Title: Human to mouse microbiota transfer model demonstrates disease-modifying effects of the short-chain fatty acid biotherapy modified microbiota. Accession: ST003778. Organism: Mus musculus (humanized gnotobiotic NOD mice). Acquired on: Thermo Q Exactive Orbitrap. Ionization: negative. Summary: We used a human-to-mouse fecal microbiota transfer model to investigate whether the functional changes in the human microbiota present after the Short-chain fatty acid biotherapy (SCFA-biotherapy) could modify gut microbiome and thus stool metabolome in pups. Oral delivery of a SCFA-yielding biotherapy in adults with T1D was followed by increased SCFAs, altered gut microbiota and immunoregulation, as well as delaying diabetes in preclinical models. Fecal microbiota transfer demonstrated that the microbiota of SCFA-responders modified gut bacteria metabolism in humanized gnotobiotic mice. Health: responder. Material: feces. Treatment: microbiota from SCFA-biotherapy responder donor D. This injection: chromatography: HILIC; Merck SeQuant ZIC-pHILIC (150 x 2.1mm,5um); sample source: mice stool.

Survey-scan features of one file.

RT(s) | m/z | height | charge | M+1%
5 | 106.0409 | 3.3e6 | 1 | 6
181 | 106.0409 | 2.9e6 | - | -
184 | 865.5008 | 3.1e6 | 1 | 55
186 | 479.3192 | 4.8e6 | - | -
186 | 461.2486 | 3.1e6 | 2 | 52
188 | 493.3349 | 8.0e6 | 1 | 37
188 | 475.2881 | 3.1e6 | - | -
189 | 465.3035 | 3.0e7 | 1 | 30
189 | 477.3035 | 6.1e6 | 1 | 35
189 | 491.3192 | 4.2e6 | 1 | 39
190 | 507.3136 | 7.5e6 | - | -
192 | 481.2984 | 2.0e7 | - | -
192 | 509.3284 | 4.3e6 | 1 | 37
192 | 593.4774 | 3.6e6 | - | -
194 | 483.3131 | 1.6e7 | - | -
195 | 482.3019 | 6.3e6 | - | -
195 | 445.3317 | 5.3e6 | 1 | 34
197 | 310.2831 | 4.3e6 | - | -
197 | 279.2921 | 6.7e6 | - | -
197 | 281.3075 | 4.1e6 | - | -
197 | 311.2955 | 2.8e6 | - | -
198 | 337.3112 | 3.6e6 | - | -
199 | 329.2489 | 4.3e7 | 1 | 31
199 | 295.2641 | 4.2e6 | - | -
200 | 327.2326 | 2.2e8 | 1 | 24
200 | 283.2655 | 5.8e7 | - | -
200 | 331.2640 | 8.7e6 | - | -
200 | 495.3092 | 5.0e6 | - | -
201 | 309.2797 | 1.9e7 | - | -
201 | 493.2929 | 1.2e7 | 1 | 28
201 | 491.2775 | 4.6e6 | - | -
202 | 562.4902 | 6.2e6 | - | -
203 | 303.2328 | 9.4e7 | 1 | 24
203 | 267.2328 | 3.3e7 | - | -
203 | 305.2488 | 2.6e7 | 1 | 31
204 | 279.2326 | 2.2e9 | 1 | 20
204 | 281.2484 | 1.0e9 | 1 | 19
204 | 301.2171 | 6.0e7 | - | -
204 | 269.2487 | 1.7e7 | - | -
204 | 284.2678 | 1.3e7 | - | -
204 | 307.2643 | 9.1e6 | - | -
204 | 509.2880 | 6.9e6 | - | -
204 | 563.5015 | 6.2e6 | - | -
205 | 559.4723 | 1.6e7 | - | -
205 | 551.3031 | 3.8e6 | - | -
206 | 561.4877 | 1.7e7 | - | -
206 | 279.2007 | 1.7e7 | - | -
206 | 279.2741 | 7.9e6 | - | -
206 | 557.4561 | 4.5e6 | - | -
206 | 453.2616 | 4.2e6 | - | -
206 | 497.2911 | 3.4e6 | - | -
206 | 279.2071 | 1.3e7 | - | -
206 | 343.2275 | 7.8e6 | - | -
206 | 467.2763 | 6.3e6 | - | -
206 | 521.4558 | 5.2e6 | - | -
206 | 635.5225 | 4.9e6 | - | -
207 | 255.2327 | 5.0e8 | - | -
207 | 277.2171 | 2.4e8 | 1 | 21
207 | 302.2204 | 1.5e7 | - | -
207 | 633.5078 | 7.6e6 | - | -
207 | 560.4752 | 7.4e6 | - | -
208 | 279.1812 | 1.7e7 | - | -
208 | 268.2362 | 7.9e6 | - | -
208 | 279.2583 | 7.7e6 | - | -
208 | 281.1971 | 6.3e6 | - | -
208 | 270.2517 | 4.2e6 | - | -
209 | 275.2015 | 5.2e6 | - | -
209 | 251.2016 | 4.7e6 | - | -
209 | 322.1166 | 4.6e6 | - | -
210 | 253.2170 | 1.3e8 | 1 | 16
210 | 256.2361 | 8.5e7 | - | -
210 | 242.2205 | 5.8e7 | 1 | 11
210 | 300.2622 | 1.3e7 | - | -
210 | 296.2315 | 6.9e6 | - | -
210 | 465.2631 | 4.3e6 | - | -
210 | 327.2530 | 4.2e6 | - | -
210 | 281.2897 | 3.7e6 | - | -
210 | 240.1605 | 3.6e6 | - | -
211 | 378.1739 | 3.4e7 | 1 | 25
211 | 535.4721 | 8.3e6 | - | -
211 | 239.2015 | 4.7e6 | - | -
212 | 392.1532 | 3.0e7 | 1 | 29
212 | 378.1379 | 1.6e7 | 1 | 24
212 | 279.1734 | 7.1e6 | - | -
212 | 265.2170 | 4.8e6 | - | -
212 | 315.1270 | 4.4e6 | - | -
212 | 269.2119 | 4.1e6 | - | -
213 | 241.2170 | 3.3e8 | - | -
213 | 227.2014 | 8.6e7 | 1 | 17
213 | 297.2432 | 8.0e7 | 1 | 20
213 | 293.2119 | 1.7e7 | - | -
213 | 477.3025 | 4.7e6 | - | -
214 | 299.2590 | 6.5e7 | - | -
214 | 295.2277 | 3.0e7 | - | -
214 | 257.2389 | 1.1e7 | - | -
214 | 279.2835 | 8.8e6 | - | -
214 | 483.2733 | 5.0e6 | - | -
214 | 281.2996 | 4.1e6 | - | -
215 | 162.0227 | 7.3e6 | - | -
216 | 396.1850 | 1.5e7 | 1 | 25
